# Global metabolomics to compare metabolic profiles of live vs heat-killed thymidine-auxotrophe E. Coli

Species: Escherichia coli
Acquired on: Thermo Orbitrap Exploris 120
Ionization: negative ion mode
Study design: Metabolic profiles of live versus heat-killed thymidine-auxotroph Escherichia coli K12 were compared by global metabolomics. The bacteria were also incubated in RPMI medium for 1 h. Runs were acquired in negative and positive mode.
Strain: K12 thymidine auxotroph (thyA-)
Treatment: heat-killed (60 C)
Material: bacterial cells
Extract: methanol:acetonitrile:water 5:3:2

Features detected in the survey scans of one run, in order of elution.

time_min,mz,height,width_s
2.05,443.224,4.2e5,3
2.05,353.216,3.7e5,3
2.05,385.172,3.1e5,2
2.05,112.999,3.1e5,2
2.05,452.294,2.9e5,3
2.05,429.245,5.8e5,4
2.05,408.269,5.8e5,3
2.05,92.928,5.7e5,3
2.05,375.277,5.1e5,1
2.05,899.506,4.8e5,3
2.05,873.489,4.0e5,1
2.05,384.177,2.7e5,5
2.05,283.192,2.3e5,4
2.05,531.248,2.2e5,5
2.05,93.824,2.1e5,5
2.05,774.482,1.8e5,3
2.06,436.743,6.4e5,2
2.06,447.236,5.4e5,4
2.06,120.032,5.3e5,57
2.06,425.258,4.8e5,2
2.06,97.328,4.4e5,4
2.06,351.221,3.3e5,2
2.06,723.610,2.9e5,3
2.06,390.276,2.8e5,15
2.06,505.205,2.7e5,2
2.06,665.316,2.4e5,4
2.06,513.238,2.4e5,9
2.06,321.211,2.0e5,2
2.06,387.182,2.0e5,3
2.06,524.219,1.4e5,3
2.06,199.170,1.3e5,5
2.07,481.115,4.5e5,5
2.07,137.892,4.8e5,4
2.07,375.277,4.6e5,4
2.07,227.202,2.9e5,16
2.07,614.358,2.5e5,2
2.07,147.959,1.9e5,7
2.08,385.165,5.5e5,2
2.08,169.123,3.5e5,2
2.08,515.282,1.5e5,3
